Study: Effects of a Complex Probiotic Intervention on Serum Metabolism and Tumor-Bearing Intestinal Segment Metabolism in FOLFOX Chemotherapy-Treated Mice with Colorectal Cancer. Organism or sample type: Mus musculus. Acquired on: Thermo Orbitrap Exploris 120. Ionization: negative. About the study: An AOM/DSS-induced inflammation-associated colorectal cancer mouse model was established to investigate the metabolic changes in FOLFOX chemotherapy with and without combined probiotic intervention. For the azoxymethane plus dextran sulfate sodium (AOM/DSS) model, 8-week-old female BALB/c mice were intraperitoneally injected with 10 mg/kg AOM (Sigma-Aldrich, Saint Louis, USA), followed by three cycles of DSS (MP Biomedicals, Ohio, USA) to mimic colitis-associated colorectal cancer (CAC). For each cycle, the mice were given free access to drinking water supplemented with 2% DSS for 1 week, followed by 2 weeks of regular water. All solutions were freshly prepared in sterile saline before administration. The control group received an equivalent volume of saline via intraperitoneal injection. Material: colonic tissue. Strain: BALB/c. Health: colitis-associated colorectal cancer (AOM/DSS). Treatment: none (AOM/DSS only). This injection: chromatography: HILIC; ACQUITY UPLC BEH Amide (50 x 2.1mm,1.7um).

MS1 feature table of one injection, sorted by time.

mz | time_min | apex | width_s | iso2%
227.066 | 2.84 | 8.4e4 | 13 | -
116.071 | 2.85 | 1.2e6 | 2 | -
411.981 | 2.85 | 1.1e6 | 7 | -
346.989 | 2.85 | 9.8e5 | 7 | -
367.104 | 2.85 | 6.4e5 | 3 | -
558.978 | 2.85 | 6.1e5 | 4 | -
304.069 | 2.85 | 5.4e5 | 5 | -
543.001 | 2.85 | 4.9e5 | 3 | 34
683.995 | 2.85 | 3.8e5 | 4 | 36
809.009 | 2.85 | 3.7e5 | 3 | 40
793.034 | 2.85 | 3.5e5 | 3 | 38
478.007 | 2.85 | 3.4e5 | 4 | 30
668.022 | 2.85 | 2.7e5 | 4 | -
328.235 | 2.85 | 1.9e5 | 57 | -
364.090 | 2.85 | 1.8e5 | 7 | -
366.107 | 2.85 | 1.7e5 | 4 | -
464.106 | 2.85 | 1.5e5 | 5 | -
699.967 | 2.85 | 1.3e5 | 6 | -
329.248 | 2.85 | 1.3e5 | 49 | -
553.993 | 2.85 | 1.2e5 | 4 | -
846.959 | 2.85 | 1.2e5 | 3 | -
618.986 | 2.85 | 1.2e5 | 6 | -
824.983 | 2.85 | 1.2e5 | 3 | -
956.001 | 2.85 | 1.1e5 | 3 | -
670.013 | 2.85 | 1.0e5 | 4 | -
322.113 | 2.85 | 9.0e4 | 3 | -
278.980 | 2.85 | 8.8e4 | 5 | -
430.953 | 2.85 | 8.3e4 | 3 | -
333.986 | 2.86 | 5.3e5 | 5 | 24
417.999 | 2.86 | 5.2e5 | 5 | -
433.973 | 2.86 | 4.2e5 | 5 | -
493.983 | 2.86 | 3.5e5 | 4 | 31
705.974 | 2.86 | 2.6e5 | 3 | -
574.954 | 2.86 | 2.3e5 | 7 | -
830.986 | 2.86 | 2.0e5 | 3 | -
580.970 | 2.86 | 1.9e5 | 3 | -
215.032 | 2.86 | 1.7e5 | 5 | -
721.949 | 2.86 | 1.5e5 | 3 | -
271.967 | 2.86 | 1.5e5 | 5 | -
277.216 | 2.86 | 1.4e5 | 125 | -
640.979 | 2.86 | 1.4e5 | 3 | -
307.263 | 2.86 | 1.3e5 | 87 | -
564.996 | 2.86 | 1.3e5 | 3 | -
163.999 | 2.86 | 1.2e5 | 5 | -
690.000 | 2.86 | 1.1e5 | 3 | -
576.953 | 2.86 | 1.1e5 | 3 | -
509.959 | 2.86 | 1.1e5 | 4 | -
596.943 | 2.86 | 9.2e4 | 3 | -
832.981 | 2.86 | 8.3e4 | 3 | -
435.970 | 2.86 | 8.2e4 | 5 | -
134.049 | 2.87 | 6.9e5 | 3 | -
209.948 | 2.87 | 6.2e5 | 5 | 15
428.990 | 2.87 | 4.3e5 | 5 | 19
413.014 | 2.87 | 4.1e5 | 5 | 20
349.963 | 2.87 | 2.9e5 | 5 | -
258.082 | 2.87 | 2.5e5 | 5 | -
275.031 | 2.87 | 2.4e5 | 3 | -
221.984 | 2.87 | 2.3e5 | 8 | -
301.201 | 2.87 | 2.2e5 | 3 | -
402.087 | 2.87 | 2.1e5 | 6 | -
302.072 | 2.87 | 1.8e5 | 10 | -
496.956 | 2.87 | 1.8e5 | 4 | -
353.005 | 2.87 | 1.6e5 | 5 | -
444.966 | 2.87 | 1.6e5 | 4 | -
575.986 | 2.87 | 1.6e5 | 4 | -
431.965 | 2.87 | 1.5e5 | 4 | -
480.981 | 2.87 | 1.5e5 | 4 | -
489.000 | 2.87 | 1.4e5 | 5 | -
368.979 | 2.87 | 1.3e5 | 5 | -
495.017 | 2.87 | 1.0e5 | 5 | -
323.076 | 2.87 | 9.8e4 | 3 | -
198.074 | 2.87 | 9.8e4 | 3 | -
473.022 | 2.87 | 9.5e4 | 4 | -
449.947 | 2.87 | 9.3e4 | 3 | -
295.227 | 2.87 | 8.0e4 | 48 | -
206.010 | 2.88 | 6.8e5 | 7 | -
267.145 | 2.88 | 2.7e5 | 4 | -
217.082 | 2.88 | 2.4e5 | 3 | -
510.993 | 2.88 | 1.9e5 | 5 | -
379.972 | 2.88 | 1.8e5 | 6 | -
355.980 | 2.88 | 1.6e5 | 5 | -
274.060 | 2.88 | 1.4e5 | 3 | -
415.989 | 2.88 | 1.3e5 | 5 | -
371.954 | 2.88 | 1.3e5 | 5 | -
368.116 | 2.88 | 1.2e5 | 3 | -
526.968 | 2.88 | 1.1e5 | 5 | -
518.951 | 2.88 | 1.0e5 | 3 | -
278.087 | 2.88 | 9.2e4 | 12 | -
571.002 | 2.88 | 8.8e4 | 4 | -
173.056 | 2.88 | 8.6e4 | 14 | -
635.995 | 2.88 | 8.1e4 | 3 | -
348.021 | 2.89 | 5.5e5 | 7 | 18
363.997 | 2.89 | 5.4e5 | 7 | 17
224.958 | 2.89 | 4.2e5 | 7 | -
268.993 | 2.89 | 3.7e5 | 6 | -
284.970 | 2.89 | 3.6e5 | 6 | -
236.004 | 2.89 | 2.7e5 | 10 | -
424.007 | 2.89 | 2.4e5 | 6 | 23
408.029 | 2.89 | 1.5e5 | 5 | -
315.080 | 2.89 | 1.0e5 | 8 | -
288.012 | 2.89 | 1.0e5 | 5 | -
513.967 | 2.89 | 1.0e5 | 4 | -
284.061 | 2.89 | 8.2e4 | 9 | -
182.031 | 2.91 | 7.3e5 | 8 | -
167.020 | 2.91 | 6.5e5 | 9 | -
445.999 | 2.91 | 2.7e5 | 5 | 18
366.972 | 2.91 | 1.9e5 | 5 | -
430.024 | 2.91 | 1.8e5 | 5 | -
350.995 | 2.91 | 1.7e5 | 5 | -
461.975 | 2.91 | 1.5e5 | 5 | -
506.009 | 2.91 | 1.5e5 | 5 | -
464.949 | 2.91 | 8.8e4 | 5 | -
521.985 | 2.91 | 8.6e4 | 5 | -
439.984 | 2.91 | 8.2e4 | 6 | -
116.928 | 2.92 | 2.0e5 | 10 | -
429.135 | 2.92 | 1.9e5 | 5 | -
194.905 | 2.92 | 1.3e5 | 5 | -
371.050 | 2.92 | 1.2e5 | 3 | -
345.032 | 2.92 | 1.1e5 | 6 | -
180.066 | 2.92 | 1.1e5 | 3 | -
448.974 | 2.92 | 1.0e5 | 5 | -
528.002 | 2.92 | 1.0e5 | 5 | -
204.025 | 2.92 | 8.5e4 | 10 | -
543.976 | 2.92 | 8.3e4 | 6 | -
283.028 | 2.93 | 8.4e5 | 7 | 12
359.013 | 2.93 | 6.6e5 | 7 | 14
203.999 | 2.93 | 5.5e5 | 6 | 16
343.036 | 2.93 | 4.2e5 | 7 | -
381.006 | 2.93 | 3.6e5 | 7 | -
174.992 | 2.93 | 3.0e5 | 9 | -
365.030 | 2.93 | 2.8e5 | 6 | -
441.016 | 2.93 | 2.7e5 | 6 | 21
374.991 | 2.93 | 2.2e5 | 7 | -
361.988 | 2.93 | 1.9e5 | 6 | -
456.991 | 2.93 | 1.6e5 | 6 | -
463.008 | 2.93 | 1.5e5 | 6 | -
425.039 | 2.93 | 1.5e5 | 6 | 28
383.980 | 2.93 | 1.4e5 | 6 | -
523.018 | 2.93 | 1.3e5 | 5 | -
346.010 | 2.93 | 1.0e5 | 6 | -
235.953 | 2.93 | 9.9e4 | 7 | -
443.991 | 2.93 | 9.5e4 | 5 | -
447.033 | 2.93 | 8.5e4 | 5 | -
219.977 | 2.94 | 8.4e5 | 7 | -
299.004 | 2.94 | 6.2e5 | 10 | -
286.002 | 2.94 | 2.2e5 | 6 | -
99.006 | 2.94 | 2.1e5 | 8 | -
301.979 | 2.94 | 1.9e5 | 6 | -
236.991 | 2.94 | 1.6e5 | 8 | -
206.974 | 2.94 | 1.5e5 | 7 | -
376.085 | 2.94 | 1.4e5 | 5 | -
538.993 | 2.94 | 1.2e5 | 6 | -
368.005 | 2.94 | 1.1e5 | 6 | -
244.129 | 2.95 | 3.8e5 | 3 | -
222.951 | 2.95 | 2.0e5 | 6 | -
247.093 | 2.95 | 2.0e5 | 3 | -
256.067 | 2.96 | 9.4e5 | 3 | -
270.083 | 2.96 | 2.7e5 | 5 | -
128.071 | 2.96 | 2.7e5 | 3 | -
272.044 | 2.96 | 2.4e5 | 3 | -
215.128 | 2.96 | 2.3e5 | 3 | -
253.092 | 2.96 | 2.2e5 | 3 | -
338.070 | 2.96 | 1.8e5 | 3 | -
354.045 | 2.96 | 1.7e5 | 3 | -
224.067 | 2.96 | 1.7e5 | 6 | -
236.052 | 2.96 | 1.3e5 | 9 | -
223.019 | 2.96 | 1.2e5 | 6 | -
196.058 | 2.96 | 1.0e5 | 5 | -
253.030 | 2.96 | 1.0e5 | 9 | -
502.118 | 2.96 | 8.7e4 | 3 | -
143.991 | 2.98 | 4.6e5 | 6 | -
344.037 | 2.98 | 2.4e5 | 8 | -
262.954 | 2.98 | 1.2e5 | 5 | -
452.022 | 2.98 | 1.1e5 | 3 | -
283.068 | 2.99 | 3.0e5 | 3 | -
314.979 | 2.99 | 2.9e5 | 22 | -
478.982 | 2.99 | 2.5e5 | 2 | -
399.955 | 2.99 | 1.5e5 | 6 | -
497.931 | 2.99 | 1.5e5 | 3 | -
346.992 | 2.99 | 1.5e5 | 2 | -
360.931 | 2.99 | 1.1e5 | 2 | -
415.930 | 2.99 | 1.0e5 | 3 | -
116.035 | 3.00 | 7.7e5 | 5 | -
278.928 | 3.00 | 4.0e5 | 3 | -
412.956 | 3.00 | 3.6e5 | 17 | -
345.227 | 3.00 | 3.0e5 | 2 | -
334.894 | 3.00 | 2.7e5 | 3 | -
510.933 | 3.00 | 2.0e5 | 15 | -
120.048 | 3.00 | 1.8e5 | 3 | -
212.032 | 3.00 | 1.8e5 | 4 | -
236.918 | 3.00 | 1.4e5 | 3 | -
300.999 | 3.00 | 9.4e4 | 22 | -
121.045 | 3.00 | 8.9e4 | 5 | -
300.003 | 3.00 | 8.1e4 | 17 | -
189.087 | 3.01 | 2.5e5 | 3 | -
230.114 | 3.01 | 2.2e5 | 3 | -
670.835 | 3.01 | 2.1e5 | 11 | -
139.051 | 3.01 | 1.5e5 | 3 | -
566.899 | 3.01 | 8.8e4 | 13 | -
75.008 | 3.02 | 1.1e6 | 4 | -
142.975 | 3.02 | 5.0e5 | 4 | -
784.786 | 3.02 | 4.7e5 | 4 | -
689.783 | 3.02 | 2.9e5 | 8 | -
171.077 | 3.02 | 2.6e5 | 7 | -
606.862 | 3.02 | 1.4e5 | 5 | -
742.776 | 3.02 | 1.4e5 | 6 | -
790.734 | 3.02 | 1.3e5 | 5 | -
434.946 | 3.02 | 1.1e5 | 6 | -
738.772 | 3.02 | 9.9e4 | 4 | -
746.824 | 3.02 | 9.6e4 | 9 | -
926.665 | 3.02 | 9.1e4 | 5 | -
739.765 | 3.02 | 8.8e4 | 4 | -
768.812 | 3.02 | 8.6e4 | 10 | -
737.780 | 3.02 | 8.4e4 | 4 | -
855.727 | 3.02 | 8.2e4 | 3 | -
809.216 | 3.02 | 8.1e4 | 4 | -
196.994 | 3.02 | 8.0e4 | 19 | -
686.809 | 3.03 | 1.2e6 | 5 | 38
450.920 | 3.03 | 1.1e6 | 3 | 31
155.021 | 3.03 | 1.0e6 | 6 | -
310.933 | 3.03 | 9.5e5 | 5 | 21
158.970 | 3.03 | 6.8e5 | 7 | -
648.851 | 3.03 | 6.5e5 | 5 | 42
550.875 | 3.03 | 4.6e5 | 5 | 40
548.897 | 3.03 | 4.4e5 | 4 | -
114.980 | 3.03 | 4.2e5 | 8 | -
154.036 | 3.03 | 4.2e5 | 29 | -
604.863 | 3.03 | 3.9e5 | 5 | -
786.764 | 3.03 | 3.8e5 | 5 | 65
644.799 | 3.03 | 2.6e5 | 7 | -
452.899 | 3.03 | 2.2e5 | 4 | -
886.724 | 3.03 | 1.8e5 | 4 | -
728.725 | 3.03 | 1.8e5 | 5 | -
659.772 | 3.03 | 1.8e5 | 4 | -
758.741 | 3.03 | 1.7e5 | 4 | -
646.797 | 3.03 | 1.7e5 | 6 | -
658.778 | 3.03 | 1.7e5 | 4 | -
709.753 | 3.03 | 1.6e5 | 4 | -
708.760 | 3.03 | 1.6e5 | 4 | -
94.980 | 3.03 | 1.6e5 | 11 | -
646.874 | 3.03 | 1.5e5 | 4 | -
707.768 | 3.03 | 1.5e5 | 3 | -
757.748 | 3.03 | 1.5e5 | 3 | -
807.730 | 3.03 | 1.4e5 | 3 | -
884.742 | 3.03 | 1.4e5 | 4 | -
756.755 | 3.03 | 1.4e5 | 3 | -
888.702 | 3.03 | 1.4e5 | 5 | -
984.701 | 3.03 | 1.3e5 | 3 | -
336.970 | 3.03 | 1.2e5 | 5 | -
986.685 | 3.03 | 1.2e5 | 4 | -
824.722 | 3.03 | 1.2e5 | 5 | -
678.746 | 3.03 | 1.1e5 | 4 | -
691.765 | 3.03 | 1.1e5 | 8 | -
691.785 | 3.03 | 1.1e5 | 7 | -
550.897 | 3.03 | 1.0e5 | 3 | -
890.688 | 3.03 | 1.0e5 | 5 | -
744.775 | 3.03 | 1.0e5 | 4 | -
187.001 | 3.03 | 9.6e4 | 4 | -
882.763 | 3.03 | 9.6e4 | 3 | -
877.676 | 3.03 | 9.2e4 | 3 | -
930.633 | 3.03 | 9.1e4 | 4 | -
857.710 | 3.03 | 8.8e4 | 4 | -
710.740 | 3.03 | 8.6e4 | 5 | -
827.697 | 3.03 | 8.5e4 | 5 | -
657.787 | 3.03 | 8.5e4 | 4 | -
928.644 | 3.03 | 8.5e4 | 5 | -
140.970 | 3.03 | 8.4e4 | 9 | -
546.822 | 3.04 | 4.4e5 | 7 | 44
688.788 | 3.04 | 4.1e5 | 7 | -
628.767 | 3.04 | 3.1e5 | 7 | 31
253.130 | 3.04 | 2.8e5 | 3 | -
137.996 | 3.04 | 2.1e5 | 9 | -
726.744 | 3.04 | 2.1e5 | 6 | -
729.719 | 3.04 | 1.6e5 | 5 | -
630.747 | 3.04 | 1.4e5 | 5 | -
160.949 | 3.04 | 1.4e5 | 7 | -
826.705 | 3.04 | 1.3e5 | 5 | -
661.758 | 3.04 | 1.3e5 | 3 | -
660.764 | 3.04 | 1.3e5 | 5 | -
609.790 | 3.04 | 1.0e5 | 4 | -
789.746 | 3.04 | 1.0e5 | 6 | -
830.667 | 3.04 | 9.7e4 | 4 | -
610.783 | 3.04 | 9.6e4 | 5 | -
680.736 | 3.04 | 8.7e4 | 5 | -
219.098 | 3.05 | 4.7e5 | 3 | -
590.810 | 3.05 | 3.7e5 | 7 | -
117.954 | 3.05 | 2.4e5 | 12 | -
532.790 | 3.05 | 1.4e5 | 8 | -
730.712 | 3.05 | 1.3e5 | 5 | -
611.777 | 3.05 | 1.2e5 | 5 | -
631.742 | 3.05 | 1.2e5 | 7 | 40
116.959 | 3.05 | 1.1e5 | 7 | -
828.684 | 3.05 | 1.0e5 | 6 | -
692.762 | 3.05 | 1.0e5 | 7 | -
494.813 | 3.05 | 9.8e4 | 9 | -
679.742 | 3.05 | 8.5e4 | 4 | -
711.736 | 3.05 | 8.4e4 | 5 | -
448.845 | 3.06 | 9.3e5 | 9 | -
530.791 | 3.06 | 4.0e5 | 8 | -
394.858 | 3.06 | 3.7e5 | 10 | -
492.834 | 3.06 | 3.6e5 | 10 | -
450.843 | 3.06 | 3.4e5 | 9 | -
494.833 | 3.06 | 1.8e5 | 10 | -
434.793 | 3.06 | 1.1e5 | 8 | -
828.820 | 3.06 | 9.3e4 | 10 | -
731.703 | 3.06 | 9.2e4 | 3 | -
594.784 | 3.06 | 8.8e4 | 10 | -
334.837 | 3.08 | 1.0e6 | 10 | 31
432.814 | 3.08 | 5.7e5 | 10 | -
591.807 | 3.08 | 3.1e5 | 10 | 32
161.944 | 3.08 | 2.3e5 | 11 | -
434.812 | 3.08 | 2.3e5 | 10 | -
509.861 | 3.08 | 1.6e5 | 10 | -
396.856 | 3.08 | 1.5e5 | 10 | -
411.884 | 3.08 | 1.1e5 | 13 | -
690.909 | 3.08 | 1.1e5 | 11 | -
242.043 | 3.08 | 8.8e4 | 3 | -
651.826 | 3.08 | 8.6e4 | 11 | -
236.860 | 3.09 | 9.9e5 | 10 | -
252.892 | 3.09 | 8.4e5 | 12 | -
296.882 | 3.09 | 2.8e5 | 12 | -
572.858 | 3.09 | 2.7e5 | 14 | -
238.858 | 3.09 | 2.0e5 | 10 | -
254.890 | 3.09 | 1.9e5 | 12 | -
730.843 | 3.09 | 1.4e5 | 12 | 77
495.829 | 3.09 | 1.2e5 | 11 | -
390.803 | 3.09 | 9.0e4 | 10 | -
592.788 | 3.09 | 8.9e4 | 8 | -
161.963 | 3.09 | 8.7e4 | 14 | -
532.767 | 3.09 | 8.7e4 | 9 | -
493.830 | 3.10 | 3.3e5 | 12 | -
72.993 | 3.10 | 2.4e5 | 18 | -
102.056 | 3.10 | 2.1e5 | 5 | -
292.827 | 3.10 | 1.2e5 | 8 | -
673.810 | 3.10 | 9.1e4 | 9 | -
549.796 | 3.10 | 8.5e4 | 10 | -
189.087 | 3.11 | 9.7e5 | 3 | -
353.843 | 3.11 | 3.0e5 | 10 | -
490.913 | 3.11 | 1.9e5 | 15 | -
451.820 | 3.11 | 1.8e5 | 9 | -
297.876 | 3.11 | 1.7e5 | 12 | -
530.848 | 3.11 | 1.5e5 | 10 | -
290.038 | 3.11 | 1.4e5 | 2 | -
337.812 | 3.11 | 1.2e5 | 10 | -
612.794 | 3.11 | 8.9e4 | 8 | -
355.841 | 3.11 | 8.8e4 | 9 | -
395.853 | 3.12 | 3.5e5 | 10 | -
592.932 | 3.12 | 2.5e5 | 15 | 49
164.937 | 3.12 | 1.0e5 | 14 | -
397.852 | 3.12 | 9.7e4 | 13 | -
435.788 | 3.12 | 8.3e4 | 12 | -
159.965 | 3.13 | 9.9e5 | 16 | -
494.956 | 3.13 | 4.9e5 | 17 | 36
474.882 | 3.13 | 3.6e5 | 11 | 30
181.014 | 3.13 | 2.2e5 | 14 | -
468.922 | 3.13 | 1.3e5 | 15 | -
514.816 | 3.13 | 1.1e5 | 10 | -
432.871 | 3.15 | 2.5e5 | 11 | -
392.936 | 3.15 | 2.0e5 | 17 | -
416.840 | 3.15 | 1.3e5 | 9 | -
575.833 | 3.15 | 1.3e5 | 9 | 30
632.869 | 3.15 | 1.3e5 | 11 | 48
201.113 | 3.15 | 8.8e4 | 3 | -
434.869 | 3.15 | 8.2e4 | 9 | -
167.021 | 3.16 | 5.7e5 | 3 | -
171.066 | 3.16 | 3.7e5 | 4 | -
714.870 | 3.16 | 8.5e4 | 8 | -
435.846 | 3.16 | 8.2e4 | 9 | -
396.979 | 3.17 | 5.3e5 | 18 | 26
376.905 | 3.17 | 5.2e5 | 13 | 21
175.072 | 3.17 | 4.4e5 | 3 | -
318.863 | 3.17 | 2.0e5 | 11 | -
497.931 | 3.17 | 1.3e5 | 12 | 37
337.869 | 3.17 | 1.2e5 | 11 | -
334.894 | 3.18 | 3.9e5 | 12 | 22
477.856 | 3.18 | 1.4e5 | 11 | 27
174.040 | 3.18 | 1.3e5 | 4 | -
215.103 | 3.18 | 9.0e4 | 5 | -
595.907 | 3.18 | 8.2e4 | 9 | -
278.928 | 3.19 | 6.1e5 | 13 | 15
228.027 | 3.19 | 3.5e5 | 6 | -
236.918 | 3.19 | 2.7e5 | 13 | -
220.886 | 3.19 | 1.3e5 | 12 | -
294.959 | 3.19 | 1.1e5 | 18 | -
223.025 | 3.19 | 9.0e4 | 3 | -
196.001 | 3.20 | 4.6e5 | 6 | -
379.879 | 3.20 | 2.0e5 | 11 | -
576.959 | 3.20 | 1.8e5 | 9 | 35
242.043 | 3.20 | 1.8e5 | 3 | -
292.060 | 3.20 | 1.2e5 | 9 | -
281.903 | 3.20 | 1.1e5 | 9 | -
556.885 | 3.20 | 1.1e5 | 10 | -
321.082 | 3.20 | 9.4e4 | 5 | -
205.082 | 3.22 | 1.2e6 | 3 | -
478.982 | 3.22 | 3.4e5 | 9 | 27
227.067 | 3.22 | 2.5e5 | 9 | -
515.101 | 3.22 | 2.3e5 | 3 | -
458.908 | 3.22 | 1.6e5 | 10 | -
163.024 | 3.22 | 1.1e5 | 8 | -
474.939 | 3.22 | 1.0e5 | 9 | -
